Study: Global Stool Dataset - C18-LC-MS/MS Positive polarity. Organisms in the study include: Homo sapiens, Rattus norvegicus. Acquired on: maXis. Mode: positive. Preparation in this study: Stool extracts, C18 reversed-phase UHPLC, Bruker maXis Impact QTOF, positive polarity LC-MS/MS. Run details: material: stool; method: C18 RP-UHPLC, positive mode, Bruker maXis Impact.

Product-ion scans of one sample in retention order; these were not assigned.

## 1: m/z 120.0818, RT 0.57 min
44.9663:3%
85.9286:5%
91.0554:16%
92.0289:7%
92.0573:12%
93.0576:4%
93.0689:5%
94.0594:4%
94.0729:5%
102.0028:6%
102.0458:22%
102.9998:4%
103.0538:100%
104.0586:12%
109.9949:5%
113.9618:4%
117.0586:6%
118.0635:12%
120.0801:33%

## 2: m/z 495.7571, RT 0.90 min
97.0279:11%
108.0873:11%
129.1019:13%
136.0761:13%
140.0653:11%
147.0476:16%
147.1105:15%
157.0994:16%
159.0781:17%
183.1120:12%
185.0916:34%
188.0680:14%
190.0876:26%
194.1134:13%
195.0725:12%
198.1121:17%
203.0977:21%
213.0888:12%
216.1022:18%
217.1209:13%
230.1403:13%
233.0849:11%
234.1235:13%
234.1474:37%
258.1478:13%
263.1701:12%
267.1686:100%
268.1711:32%
278.1170:12%
280.0939:12%
293.1438:11%
308.1078:12%
331.1947:34%
347.1466:13%
411.2221:11%
476.1620:13%

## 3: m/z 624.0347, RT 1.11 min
393.9683:2%
413.9748:2%
415.9711:2%
455.9872:4%
475.9923:4%
477.9878:6%
540.0038:12%
541.0039:2%
558.0156:4%
622.0287:100%
624.0324:2%

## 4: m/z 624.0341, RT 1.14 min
289.9415:2%
351.9599:2%
393.9672:3%
455.9856:4%
475.9919:4%
477.9894:5%
540.0055:13%
558.0148:4%
622.0292:100%
624.0282:2%

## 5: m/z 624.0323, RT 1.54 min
393.9680:4%
413.9759:3%
415.9731:3%
455.9851:2%
475.9943:3%
477.9887:5%
540.0051:13%
558.0179:5%
622.0292:100%
624.0312:4%

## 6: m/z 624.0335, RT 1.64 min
331.9538:3%
393.9696:3%
413.9772:2%
415.9707:3%
455.9848:3%
475.9928:4%
477.9878:5%
540.0054:11%
541.0093:2%
558.0156:4%
622.0286:100%
624.0333:3%

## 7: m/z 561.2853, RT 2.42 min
120.0822:19%
139.0369:14%
155.1149:17%
173.1283:39%
173.1591:14%
174.1349:14%
177.0850:15%
180.1080:14%
185.0660:18%
186.0896:16%
201.1210:100%
202.1308:21%
203.1012:20%
229.1166:52%
272.1880:15%
274.9892:14%
275.0881:14%
286.1417:14%
294.1409:15%
300.0735:16%
300.1493:29%
312.1526:81%
313.1588:18%
319.0580:14%
319.1536:15%
330.1652:17%
331.1664:16%
336.1567:19%
352.6520:17%
375.1808:16%
385.1019:17%
410.1248:15%
411.2446:15%
453.1550:14%
459.1877:14%
476.6785:14%

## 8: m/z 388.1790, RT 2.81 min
110.0716:10%
120.0819:7%
129.1005:16%
130.0871:10%
136.0727:13%
147.0236:8%
150.1101:8%
161.1072:11%
164.1044:8%
165.0370:15%
166.0882:10%
180.0492:11%
181.0586:11%
182.0627:100%
183.0664:20%
186.0880:12%
188.0700:8%
199.0653:8%
201.1214:11%
215.0489:8%
220.0463:7%
222.1083:9%
234.1144:8%
241.0790:11%
265.0735:16%
278.0864:8%
281.1438:10%
283.0861:9%
296.0927:11%
314.1060:74%
332.1526:8%
340.2141:9%
344.1533:8%
369.1451:9%
370.1712:9%
388.1761:7%

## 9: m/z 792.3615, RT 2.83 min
126.0539:27%
130.0626:36%
138.0529:26%
144.0670:31%
159.0897:100%
160.0941:24%
170.0591:31%
175.1171:34%
189.0842:18%
192.0724:18%
204.0859:57%
204.1272:20%
217.0814:16%
224.1051:20%
242.1219:24%
246.1228:20%
246.1539:45%
256.1078:16%
257.0881:19%
274.1180:26%
347.1994:28%
348.2049:30%
359.1392:22%
366.1364:19%
409.2074:20%
423.1931:16%
445.1678:20%
490.1750:16%
491.2307:19%
617.7972:18%
630.3015:19%
659.8303:19%
710.3273:25%
719.3320:50%
719.8260:68%
720.3470:30%

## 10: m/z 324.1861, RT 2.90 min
91.0518:5%
98.0577:4%
107.0575:6%
117.0660:5%
120.0769:6%
127.0396:4%
131.0491:8%
136.0739:19%
146.0838:4%
147.0885:4%
161.1042:100%
162.1077:14%
163.0741:5%
163.1206:10%
164.0720:5%
170.0559:5%
175.1144:6%
177.1039:5%
177.1308:7%
179.1130:6%
186.0878:5%
188.1068:4%
193.1034:11%
194.0802:4%
198.1108:4%
211.0997:4%
211.1249:4%
212.0827:4%
215.1156:4%
217.0467:5%
260.1715:7%
297.1458:4%
306.1056:4%
306.1764:37%
307.1785:9%
324.1880:6%

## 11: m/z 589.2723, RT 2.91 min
102.0525:10%
116.0672:8%
130.0620:33%
132.0769:25%
141.1014:10%
145.0590:16%
156.0762:11%
157.0925:8%
158.0882:10%
159.0880:100%
160.0916:23%
162.0837:8%
170.0562:33%
173.0883:8%
174.0882:14%
175.1153:21%
186.0833:10%
187.0803:8%
189.0821:8%
201.0938:8%
214.0792:10%
228.1059:8%
229.1228:12%
238.0749:9%
239.0734:13%
246.1196:12%
246.1498:8%
256.1008:12%
257.0868:13%
258.0903:7%
274.1108:13%
330.1336:11%
330.1754:12%
347.1954:14%
385.1405:8%
503.2812:37%

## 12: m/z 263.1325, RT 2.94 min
55.0387:4%
93.0671:6%
103.0534:19%
110.0712:5%
116.0686:28%
117.0724:5%
118.0615:7%
119.0957:4%
119.9955:6%
120.0785:100%
121.0806:9%
130.0628:7%
136.0857:5%
137.0815:5%
139.0598:5%
145.0796:4%
145.8347:4%
152.9527:5%
153.0620:5%
160.0038:5%
164.1147:4%
166.9799:5%
168.0192:5%
170.0629:5%
175.1128:5%
176.1421:5%
189.1650:4%
197.1176:5%
199.0562:5%
204.1352:12%
205.0517:5%
205.1684:5%
231.1239:5%
234.1156:5%
240.0658:5%
260.0078:5%

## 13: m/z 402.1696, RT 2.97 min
108.0527:40%
109.0598:15%
110.0682:32%
120.0758:22%
132.0772:17%
148.0454:44%
159.0841:16%
164.0789:41%
165.0737:100%
169.0958:15%
171.1087:15%
175.1128:26%
176.0802:14%
182.0612:25%
187.1055:21%
188.0686:16%
189.0829:16%
191.0916:15%
192.0735:43%
201.1153:17%
209.0989:58%
226.0914:15%
227.1200:17%
235.1039:19%
236.1009:16%
237.0918:15%
241.1297:15%
245.1022:16%
272.1631:18%
294.1395:17%
301.1228:38%
302.1256:26%
313.1199:46%
314.1267:23%
316.1269:15%
358.1469:16%

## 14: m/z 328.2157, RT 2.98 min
98.0569:14%
107.0446:10%
111.0615:10%
119.0455:19%
120.0776:10%
123.0419:20%
127.0333:12%
131.0500:9%
136.0390:11%
136.0734:20%
137.0773:12%
138.0845:10%
140.0323:12%
147.0559:9%
148.0455:13%
153.0452:9%
155.0522:14%
155.0879:10%
158.0341:9%
164.0887:100%
165.0898:10%
176.1163:9%
181.0516:9%
185.0915:19%
187.1343:11%
188.0637:15%
189.0507:12%
206.0925:9%
215.1331:62%
216.1314:11%
222.1062:15%
226.1150:13%
245.0871:13%
256.1734:10%
288.0636:11%
300.1920:11%

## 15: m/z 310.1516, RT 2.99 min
103.0523:7%
110.0699:3%
115.0867:3%
116.0703:3%
120.0441:3%
120.0803:20%
121.0804:4%
123.0429:3%
128.1033:3%
129.1030:2%
130.0608:4%
142.1216:3%
146.0633:3%
158.0912:4%
159.0642:3%
159.0930:2%
169.1324:3%
175.1185:4%
176.1045:4%
184.0739:3%
185.0825:2%
186.0894:100%
187.0916:11%
187.1424:8%
198.0890:13%
199.0945:5%
200.1046:88%
201.1080:7%
208.0930:4%
228.1001:14%
229.1035:3%
236.0910:3%
245.1235:3%
262.1489:3%
308.1868:3%
310.1517:29%

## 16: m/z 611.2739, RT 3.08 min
118.0896:5%
120.0830:6%
129.1074:5%
136.0775:7%
137.0914:5%
152.0551:8%
171.1133:5%
203.0787:7%
207.1108:7%
210.0848:6%
219.1375:7%
222.1121:25%
227.1077:5%
229.1280:6%
239.1541:6%
255.1655:6%
269.1558:6%
279.1003:6%
293.1844:50%
294.1877:16%
295.1896:6%
309.1627:5%
411.6923:6%
440.1701:5%
450.2403:5%
513.3186:6%
528.3448:5%
529.3033:6%
531.3171:100%
531.3901:7%
532.3246:33%
533.3162:5%
541.1490:5%
556.2687:6%
591.3047:5%
609.3319:6%

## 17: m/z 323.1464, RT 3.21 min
96.0816:4%
120.0797:4%
124.0750:36%
125.0771:4%
129.1019:4%
130.0616:2%
134.0572:3%
136.0749:10%
137.0598:3%
138.0904:6%
145.0632:2%
146.0621:2%
147.0661:4%
150.0366:4%
151.0207:3%
163.0173:4%
164.0706:4%
165.0328:3%
165.0553:4%
178.0316:100%
179.0370:9%
180.0273:4%
180.0479:3%
182.0802:2%
186.0923:2%
200.1072:5%
204.0463:11%
206.0616:4%
216.1034:3%
224.0367:12%
225.0389:2%
246.1101:3%
260.1281:2%
267.0785:22%
268.0800:4%
306.1310:3%

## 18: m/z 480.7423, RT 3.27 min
110.0719:46%
116.0688:22%
120.0817:47%
128.0503:24%
129.1029:100%
130.0632:30%
132.0817:39%
136.0746:62%
138.0558:22%
147.1100:22%
160.0920:28%
164.0691:44%
166.0892:28%
171.1124:26%
173.1267:23%
174.0875:24%
175.0739:25%
180.1000:32%
182.0614:31%
187.0839:49%
188.0920:23%
198.0872:24%
215.1394:75%
221.0851:26%
226.1132:34%
230.1277:46%
238.0834:25%
244.1691:27%
247.1068:23%
254.1080:28%
262.0685:30%
265.1564:25%
298.1474:23%
300.0908:24%
351.1575:26%
367.0802:22%

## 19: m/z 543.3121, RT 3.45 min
129.1035:9%
136.0753:7%
138.0901:24%
141.1015:12%
143.1160:8%
155.1161:13%
156.0741:6%
168.0633:6%
183.1144:15%
185.1682:6%
186.0868:7%
187.0880:5%
187.1424:5%
200.1392:100%
201.1406:28%
203.1013:47%
204.1045:11%
215.1384:9%
217.1173:10%
223.1084:5%
228.1332:81%
229.1389:12%
237.1318:5%
255.1089:7%
284.0860:5%
301.1140:6%
308.0912:11%
322.1762:5%
341.2146:15%
372.0513:8%
385.0866:6%
390.0623:7%
391.0722:6%
403.0952:44%
404.0961:14%
407.0898:12%

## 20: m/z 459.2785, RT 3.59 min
129.1012:39%
130.0613:27%
132.0814:36%
133.0855:100%
136.0753:56%
138.0906:29%
147.0424:26%
147.0695:32%
156.0998:27%
158.0928:30%
164.0700:37%
171.1365:25%
175.1181:30%
177.1103:51%
178.0833:25%
181.0558:23%
183.1127:49%
189.0874:25%
201.0923:23%
201.1247:31%
206.1188:35%
215.1182:26%
223.1107:27%
229.1519:25%
233.1292:28%
243.1329:25%
246.1267:24%
247.0725:32%
305.1339:25%
306.1386:26%
312.1035:23%
329.1925:26%
337.1662:24%
338.1753:30%
340.0934:24%
415.1884:26%

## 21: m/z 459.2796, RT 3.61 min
116.0713:30%
120.0794:29%
121.0674:29%
133.0854:99%
136.0750:100%
144.1004:28%
147.1178:31%
158.0878:30%
159.0919:40%
169.1301:29%
175.1181:40%
177.1078:34%
183.0652:28%
183.0921:29%
197.1330:34%
199.1776:30%
201.1222:83%
209.1332:37%
212.1076:29%
215.1113:31%
215.1382:65%
221.0957:28%
229.1162:33%
235.1408:29%
243.1381:40%
249.1170:28%
251.1399:31%
273.0659:29%
276.1608:32%
282.1167:29%
339.1948:31%
345.2271:28%
347.1694:32%
359.1521:30%
383.2049:33%
425.1890:28%

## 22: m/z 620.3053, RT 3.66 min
119.0795:8%
173.1276:10%
181.0587:14%
199.0655:7%
203.1021:70%
204.1046:7%
204.1331:9%
226.0778:9%
244.0914:16%
267.9382:8%
269.9356:7%
289.9427:9%
291.9414:8%
298.1368:11%
299.1350:8%
326.1325:9%
329.9583:9%
331.9539:17%
343.1600:9%
351.9600:13%
393.9724:20%
395.9654:8%
409.1700:7%
413.9791:16%
415.9735:17%
426.1959:13%
427.1825:10%
455.9860:14%
457.9840:8%
475.9908:33%
477.9883:57%
519.9951:9%
525.2598:7%
540.0032:100%
541.0087:11%
558.0173:23%

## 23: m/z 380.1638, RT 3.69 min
150.0367:6%
157.0759:2%
170.0833:25%
171.0834:3%
176.0530:4%
177.0478:52%
178.0505:7%
179.0437:2%
203.0637:100%
204.0489:15%
205.0576:5%
221.0737:2%
279.0830:2%
306.0894:5%
324.1000:8%

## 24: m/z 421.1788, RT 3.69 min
125.0470:10%
129.1033:3%
132.0801:3%
133.0641:7%
134.0608:4%
147.0677:3%
148.0765:6%
149.0829:54%
150.0905:100%
151.0946:9%
152.0512:3%
156.0111:53%
157.0129:5%
158.0074:3%
159.0890:3%
167.0558:5%
168.0650:10%
169.0658:3%
169.1313:3%
170.0551:3%
180.0459:12%
181.0542:25%
182.0616:9%
192.1006:3%
198.0208:16%
199.0256:5%
288.0680:14%
305.0943:19%
306.0949:3%
330.0835:5%
347.1050:33%
348.1074:8%
349.1133:3%
365.1120:5%
403.1665:3%
421.1759:4%

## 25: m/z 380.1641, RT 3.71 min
150.0367:5%
169.0752:2%
170.0834:30%
171.0682:3%
171.0862:4%
176.0519:4%
177.0480:53%
178.0501:6%
179.0439:2%
203.0637:100%
204.0491:16%
205.0583:4%
221.0734:2%
306.0901:4%
324.1004:5%

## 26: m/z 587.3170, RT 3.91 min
102.0578:15%
107.0467:20%
120.0800:36%
129.1015:23%
130.0660:16%
133.0851:18%
136.0751:19%
147.1102:15%
151.0372:13%
157.0921:15%
166.0853:13%
175.1158:16%
201.1204:16%
213.1134:13%
213.1719:13%
215.1364:15%
226.1174:13%
233.1629:34%
243.1335:18%
244.1014:20%
245.0765:14%
258.1085:28%
259.1059:15%
272.1850:13%
371.2257:15%
388.2534:16%
397.1691:13%
407.1557:14%
408.7070:22%
415.1407:13%
428.1707:18%
457.2334:47%
457.7340:38%
458.2325:25%
498.2265:13%
585.2855:100%

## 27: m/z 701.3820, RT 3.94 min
101.0705:14%
118.0875:16%
129.1030:22%
131.1163:15%
147.1106:28%
185.0556:15%
187.1067:14%
202.0833:29%
208.0931:15%
214.1537:33%
225.1206:19%
229.1197:15%
230.0774:100%
242.1468:42%
265.1186:14%
274.1428:17%
280.1334:15%
284.1036:15%
288.0995:15%
288.1330:15%
298.1344:20%
302.1088:34%
315.1684:20%
316.1308:16%
339.1616:14%
341.2208:17%
343.1607:83%
344.1572:35%
350.6844:14%
358.1306:15%
359.2310:19%
360.1838:22%
471.2183:50%
532.2613:16%
584.3025:15%
698.3690:15%

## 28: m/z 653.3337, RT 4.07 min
101.0701:14%
110.0709:21%
120.0816:14%
133.0640:13%
136.0743:19%
143.1120:15%
166.0831:18%
169.1344:13%
173.0954:14%
174.8809:13%
175.1241:14%
177.1133:15%
180.1016:29%
186.0863:13%
187.1459:34%
188.1462:18%
191.0973:13%
207.0777:14%
217.1200:16%
229.1557:21%
235.1061:14%
244.0915:14%
257.0814:13%
261.1218:14%
277.1255:14%
315.1284:17%
367.1479:15%
373.1349:15%
403.1357:14%
423.2250:13%
427.1520:13%
449.1870:13%
449.2388:12%
636.2488:17%
651.3235:13%
653.3343:100%

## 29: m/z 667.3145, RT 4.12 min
120.0815:12%
159.0905:11%
180.1012:15%
182.0806:20%
185.1309:12%
188.0879:14%
200.1396:11%
201.1226:13%
204.0963:11%
205.1215:11%
208.0969:12%
215.1369:11%
239.1342:11%
247.1130:17%
248.1375:14%
253.1284:18%
303.1630:15%
338.1431:15%
354.1821:18%
355.1774:12%
364.1653:12%
372.1434:11%
381.1905:13%
382.1932:24%
387.2062:15%
483.2570:13%
497.2215:11%
498.1971:11%
550.2536:12%
609.3000:20%
646.3323:17%
647.3411:27%
664.3375:16%
665.2454:13%
665.3417:18%
667.3116:100%

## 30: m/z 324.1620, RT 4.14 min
120.0817:3%
150.0364:4%
157.0744:7%
170.0817:8%
176.0502:2%
177.0476:100%
178.0496:18%
179.0436:5%
180.1028:2%
203.0636:14%
204.0499:3%
204.1371:3%
222.0556:5%
249.0678:8%
267.0789:4%
279.0751:4%
288.1963:3%
306.2043:7%

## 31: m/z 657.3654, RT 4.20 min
103.0352:2%
104.0533:3%
120.0799:5%
129.1010:4%
138.0543:3%
139.0377:2%
159.0945:3%
164.0707:2%
166.0866:3%
169.0999:2%
180.1028:7%
182.0816:3%
200.1394:3%
227.1122:2%
229.1510:3%
249.1175:3%
253.1252:2%
261.1621:3%
277.1473:2%
287.1317:2%
303.1684:4%
316.1445:3%
323.1068:2%
329.1729:2%
368.1935:2%
369.1844:2%
375.1308:2%
439.2492:3%
486.1425:3%
546.2394:3%
637.2841:2%
639.3086:3%
640.3041:2%
647.1831:2%
655.3361:3%
657.3646:100%

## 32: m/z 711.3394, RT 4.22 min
120.0821:3%
129.1000:3%
166.0854:3%
180.1030:4%
197.1328:3%
215.1374:6%
216.1232:3%
222.1110:5%
227.1782:3%
235.1050:3%
236.1259:3%
243.1296:3%
244.1251:3%
246.1080:4%
264.1160:3%
269.1534:3%
270.1816:3%
273.1081:3%
274.1096:3%
300.1597:3%
309.1336:3%
327.1220:3%
357.2170:4%
363.1207:4%
363.1674:3%
378.1244:3%
389.1828:3%
390.2721:3%
397.1229:4%
401.1476:3%
414.0915:3%
449.1949:3%
653.3289:6%
691.3547:3%
709.3752:14%
711.3411:100%

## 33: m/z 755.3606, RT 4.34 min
129.1033:4%
130.0617:3%
136.0723:6%
149.0787:4%
180.0994:5%
187.1356:4%
211.1423:3%
215.1362:4%
223.0992:3%
227.0620:4%
228.1309:4%
242.1871:3%
245.1783:3%
263.0813:3%
268.0879:4%
286.1015:10%
295.0775:3%
307.1984:3%
315.1359:3%
321.0101:5%
321.9907:3%
332.0967:4%
333.1008:4%
341.1535:3%
387.1741:3%
399.1570:4%
412.2067:4%
415.1622:3%
525.2307:3%
538.3124:3%
553.2821:4%
634.1293:3%
697.3699:5%
698.3795:3%
753.3016:3%
755.3610:100%

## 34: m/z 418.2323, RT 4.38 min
132.0784:3%
161.1083:2%
166.0869:4%
167.0911:2%
175.0875:4%
177.0569:2%
179.0922:2%
180.1010:9%
181.0554:3%
193.0964:18%
194.1023:3%
205.0974:5%
207.1166:3%
215.1147:2%
229.1332:4%
232.0907:2%
233.0909:2%
247.1437:3%
248.1517:3%
249.1572:8%
250.1638:2%
275.1403:4%
276.1415:3%
277.0599:2%
293.1487:22%
294.1565:100%
295.0742:2%
295.1588:12%
296.0817:4%
296.1606:3%
303.1713:2%
418.2310:20%

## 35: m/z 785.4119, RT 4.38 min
129.0655:4%
133.0907:4%
155.0802:5%
171.0744:3%
181.1027:4%
186.0826:3%
200.0715:3%
215.1380:3%
221.1263:3%
233.1126:4%
244.0905:3%
245.1610:3%
249.1197:3%
272.1653:4%
275.1001:3%
283.1043:3%
286.1459:4%
301.1083:4%
303.1684:5%
332.1076:7%
333.0992:3%
402.6799:3%
403.1467:3%
418.2375:4%
440.1331:4%
459.2094:3%
467.1857:3%
519.1509:3%
524.2205:3%
530.2658:3%
535.2575:3%
537.5455:3%
597.2161:3%
645.6472:3%
771.3752:3%
785.4132:100%

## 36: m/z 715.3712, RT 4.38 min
120.0818:5%
129.0510:4%
133.0848:7%
136.0746:7%
154.0889:5%
155.0829:4%
180.1000:10%
181.1039:6%
184.1506:5%
187.1078:5%
199.1038:5%
213.1557:5%
215.1332:5%
219.1430:6%
228.1309:5%
229.1525:5%
259.0669:5%
267.1192:5%
294.1852:4%
308.1257:5%
309.1441:5%
311.1722:5%
321.9924:4%
325.1442:5%
332.0939:4%
339.1986:5%
356.2036:4%
387.0707:4%
390.2095:5%
527.2354:5%
548.2696:4%
577.2980:4%
590.1955:5%
712.3399:9%
713.3431:4%
715.3707:100%

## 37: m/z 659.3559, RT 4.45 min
120.0795:27%
129.0993:21%
147.0746:26%
148.0781:9%
157.0609:35%
157.0951:11%
175.0711:32%
176.0728:10%
180.1002:32%
183.1496:15%
185.0842:10%
199.1080:9%
199.1756:12%
200.1036:9%
201.1241:10%
215.1391:10%
217.1327:11%
226.1551:44%
228.0974:34%
229.0994:14%
229.1538:100%
246.1075:18%
261.1535:11%
268.1269:13%
286.1371:9%
288.1196:18%
303.1700:12%
313.1862:16%
325.2219:14%
333.1405:22%
376.2212:15%
472.2917:13%
493.3073:16%
511.2846:11%
559.3184:10%
650.3478:10%

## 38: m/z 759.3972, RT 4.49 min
103.0373:8%
111.0732:6%
120.0783:6%
129.1052:8%
140.0161:7%
143.1166:13%
147.1169:6%
148.0724:5%
180.1018:7%
182.0807:8%
192.1002:6%
203.0997:7%
205.0950:7%
208.0921:7%
215.1374:12%
229.1544:10%
248.1548:6%
299.0553:6%
303.1670:14%
314.0576:5%
314.1628:6%
315.1717:10%
327.1329:6%
396.1639:6%
404.1610:12%
426.2064:8%
438.1753:6%
442.1830:6%
454.1805:6%
458.1621:5%
475.2218:6%
623.3025:7%
635.3597:6%
698.3393:9%
757.4085:8%
759.3975:100%

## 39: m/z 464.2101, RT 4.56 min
131.0478:3%
135.0273:3%
139.0212:3%
146.0587:4%
147.0668:11%
148.0757:4%
149.0591:6%
149.0827:20%
150.0906:10%
152.0524:16%
153.0566:4%
163.0227:3%
179.0158:5%
180.0173:2%
180.0475:74%
180.0998:2%
181.0548:77%
182.0596:13%
183.0555:2%
192.0759:2%
193.0856:35%
194.0878:4%
372.1255:17%
373.1292:3%
390.1368:100%
391.1392:23%
392.1378:9%
446.2003:10%
447.2030:3%
464.2114:5%

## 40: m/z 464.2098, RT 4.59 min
110.0701:4%
120.0800:3%
124.0763:4%
129.1033:4%
131.0493:4%
139.0207:7%
140.0258:4%
146.0613:6%
147.0673:18%
148.0500:3%
148.0738:5%
149.0576:8%
149.0835:19%
150.0892:12%
152.0526:27%
153.0550:5%
159.0923:4%
162.0708:3%
179.0163:6%
180.0470:92%
180.1016:6%
181.0548:87%
182.0600:16%
183.0511:4%
192.0764:3%
193.0855:66%
194.0894:8%
355.1035:3%
372.1252:19%
373.1280:6%
390.1360:100%
391.1396:31%
392.1359:8%
446.1996:10%
447.2036:3%
464.2081:3%
